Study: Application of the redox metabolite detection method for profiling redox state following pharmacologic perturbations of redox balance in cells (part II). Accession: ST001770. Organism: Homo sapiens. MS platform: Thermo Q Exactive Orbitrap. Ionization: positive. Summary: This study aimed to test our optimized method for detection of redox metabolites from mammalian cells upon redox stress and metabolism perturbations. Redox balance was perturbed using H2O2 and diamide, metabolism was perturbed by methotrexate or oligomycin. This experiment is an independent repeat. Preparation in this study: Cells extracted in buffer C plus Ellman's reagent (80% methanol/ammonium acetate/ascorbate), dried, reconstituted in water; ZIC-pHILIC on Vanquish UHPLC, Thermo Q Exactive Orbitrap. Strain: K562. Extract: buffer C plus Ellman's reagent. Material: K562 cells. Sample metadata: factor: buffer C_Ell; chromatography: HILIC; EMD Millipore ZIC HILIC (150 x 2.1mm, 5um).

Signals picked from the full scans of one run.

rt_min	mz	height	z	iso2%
0.59	74.096	3.9e7	-	-
0.67	74.097	3.6e7	-	-
0.97	74.096	3.4e7	-	-
1.17	74.096	3.1e7	-	-
1.28	74.096	2.8e7	-	-
1.28	130.159	2.4e6	-	-
1.39	74.096	3.2e7	-	-
1.46	74.096	3.0e7	-	-
1.61	602.954	6.2e6	2	-
1.61	984.727	2.9e6	2	-
1.61	577.518	2.0e6	-	-
1.61	661.748	1.7e6	-	-
1.61	704.778	1.3e6	-	-
1.64	808.554	2.3e8	1	14
1.64	759.569	4.6e7	-	-
1.64	681.843	3.4e7	3	-
1.64	701.190	3.2e7	3	-
1.64	662.496	3.0e7	3	-
1.64	720.537	2.9e7	3	-
1.64	739.885	2.5e7	3	-
1.64	792.560	2.3e7	1	11
1.64	643.149	2.2e7	3	-
1.64	759.232	2.0e7	1	-
1.64	820.591	1.9e7	1	-
1.64	759.901	1.8e7	-	-
1.64	623.801	1.8e7	3	-
1.64	864.617	1.7e7	1	16
1.64	778.579	1.3e7	3	-
1.64	604.455	1.1e7	3	-
1.64	797.927	1.1e7	3	-
1.64	775.533	1.0e7	1	-
1.64	617.714	8.5e6	2	-
1.64	588.694	7.9e6	-	-
1.64	603.205	7.8e6	2	-
1.64	429.335	7.3e6	1	-
1.64	585.107	7.3e6	3	-
1.64	868.643	7.3e6	2	-
1.64	926.686	7.1e6	2	-
1.64	787.498	7.1e6	1	21
1.64	836.955	6.6e6	-	-
1.64	817.274	6.6e6	3	-
1.64	897.664	6.6e6	2	-
1.64	955.707	6.5e6	2	-
1.64	632.476	6.2e6	-	-
1.64	617.464	6.1e6	2	-
1.64	646.736	5.7e6	-	-
1.64	84.507	5.5e6	-	-
1.64	661.246	5.5e6	-	-
1.64	632.225	5.4e6	2	-
1.64	588.443	4.8e6	2	-
1.64	837.290	4.8e6	-	-
1.64	573.932	4.7e6	2	-
1.64	574.184	4.5e6	2	-
1.64	631.974	4.5e6	1	-
1.64	839.629	3.7e6	2	-
1.64	646.484	3.7e6	2	-
1.64	559.422	3.6e6	-	-
1.64	89.951	3.5e6	-	-
1.64	565.760	3.3e6	3	-
1.64	89.949	3.2e6	-	-
1.64	675.756	3.2e6	2	-
1.64	690.516	3.1e6	-	-
1.64	750.539	3.1e6	1	-
1.64	559.673	3.0e6	-	-
1.64	769.487	2.9e6	1	-
1.64	660.995	2.9e6	2	-
1.64	811.105	2.7e6	-	-
1.64	724.526	2.6e6	1	-
1.64	589.195	2.5e6	-	-
1.64	805.545	2.4e6	-	-
1.64	464.373	2.4e6	1	-
1.64	546.413	2.3e6	3	-
1.64	855.967	2.1e6	3	-
1.64	748.524	2.0e6	-	-
1.64	848.622	1.9e6	1	-
1.64	93.063	1.9e6	-	-
1.64	790.539	1.9e6	-	-
1.64	716.522	1.7e6	-	-
1.64	752.559	1.7e6	1	-
1.64	781.585	1.6e6	-	-
1.64	761.515	1.6e6	-	-
1.64	690.016	1.5e6	-	-
1.64	87.946	1.5e6	-	-
1.64	722.509	1.4e6	-	-
1.64	894.662	1.3e6	3	-
1.64	813.509	1.2e6	-	-
1.64	656.823	1.2e6	-	-
1.64	538.519	1.2e6	-	-
1.64	80.096	1.2e6	-	-
1.64	461.325	1.1e6	-	-
1.64	719.789	1.1e6	-	-
1.68	836.585	1.4e8	1	16
1.68	791.528	5.9e7	1	12
1.68	822.534	5.5e7	1	14
1.68	391.283	1.7e7	1	-
1.68	784.583	1.3e7	1	-
1.68	794.538	1.3e7	1	15
1.68	822.571	1.2e7	1	18
1.68	773.517	1.1e7	1	-
1.68	436.341	1.1e7	1	-
1.68	782.567	9.4e6	1	-
1.68	447.346	9.1e6	1	-
1.68	806.571	8.5e6	1	-
1.68	810.598	6.5e6	1	-
1.68	443.315	5.5e6	1	-
1.68	777.511	4.7e6	1	-
1.68	850.601	4.6e6	1	-
1.68	832.583	4.4e6	1	-
1.68	225.184	4.3e6	-	-
1.68	92.954	4.1e6	-	-
1.68	838.530	3.9e6	1	22
1.68	92.952	3.8e6	-	-
1.68	794.601	3.6e6	-	-
1.68	780.552	3.4e6	-	-
1.68	149.023	3.1e6	-	-
1.68	805.507	2.7e6	-	-
1.68	675.506	2.5e6	-	-
1.68	778.543	2.3e6	-	-
1.68	766.571	2.3e6	1	-
1.68	755.507	2.1e6	-	-
1.68	93.065	2.0e6	-	-
1.68	745.555	1.9e6	-	-
1.68	769.591	1.8e6	-	-
1.68	87.947	1.7e6	-	-
1.68	768.552	1.7e6	1	-
1.68	207.174	1.6e6	-	-
1.68	91.392	1.5e6	-	-
1.68	531.331	1.5e6	-	-
1.68	757.522	1.4e6	-	-
1.68	91.391	1.4e6	-	-
1.68	771.500	1.3e6	-	-
1.68	549.342	1.2e6	-	-
1.68	764.522	1.2e6	-	-
1.72	758.567	4.7e7	-	-
1.72	834.600	6.2e6	1	-
1.72	89.837	5.3e6	-	-
1.72	772.582	3.7e6	1	-
1.72	756.551	2.4e6	1	-
1.72	766.536	1.8e6	-	-
1.72	184.073	1.5e6	-	-
1.72	84.285	1.3e6	-	-
1.72	84.283	1.1e6	-	-
1.75	760.583	2.4e8	1	12
1.75	786.599	8.6e7	1	-
1.75	732.552	7.4e7	1	25
1.75	706.536	2.6e7	1	11
1.75	393.285	1.4e7	1	-
1.75	746.567	8.5e6	1	21
1.75	84.508	8.0e6	-	-
1.75	704.522	6.9e6	1	-
1.75	730.537	5.4e6	1	-
1.75	812.613	4.7e6	1	-
1.75	376.258	4.1e6	-	-
1.75	678.505	3.7e6	1	-
1.75	84.620	3.4e6	-	-
1.75	84.619	2.8e6	-	-
1.75	716.557	2.7e6	1	-
1.75	81.394	2.4e6	-	-
1.75	690.542	2.0e6	1	-
1.75	87.511	1.2e6	-	-
1.79	850.565	2.4e7	1	22
1.79	746.604	1.9e7	1	11
1.79	703.573	1.8e7	1	10
1.79	449.348	1.0e7	1	-
1.79	718.572	8.6e6	1	-
1.79	744.588	8.4e6	1	-
1.79	814.630	7.4e6	1	25
1.79	421.316	6.8e6	1	-
1.79	720.587	4.5e6	1	-
1.79	744.552	4.4e6	-	-
1.79	701.557	4.2e6	1	-
1.79	774.597	4.2e6	1	-
1.79	772.619	3.7e6	1	-
1.79	718.536	3.5e6	1	-
1.79	768.587	3.3e6	-	-
1.79	692.556	3.1e6	1	-
1.79	866.559	3.1e6	1	20
1.79	770.602	2.8e6	1	-
1.79	87.399	2.6e6	-	-
1.79	87.398	2.2e6	-	-
1.79	792.590	2.0e6	1	-
1.79	81.393	2.0e6	-	-
1.79	304.175	1.9e6	-	-
1.79	795.605	1.7e6	1	-
1.79	781.555	1.6e6	-	-
1.79	811.665	1.6e6	-	-
1.79	742.573	1.4e6	-	-
1.79	800.614	1.4e6	-	-
1.79	675.541	1.3e6	1	-
1.82	442.036	1.7e7	1	7
1.82	428.021	6.5e6	1	-
1.82	470.068	1.9e6	-	-
1.86	84.509	7.2e6	-	-
1.86	524.371	5.3e6	1	-
1.89	522.355	4.0e6	1	-
1.89	113.107	1.3e6	-	-
1.93	496.339	8.1e6	1	-
1.93	813.682	1.8e6	-	-
1.93	288.289	1.4e6	-	-
1.96	113.060	1.7e6	-	-
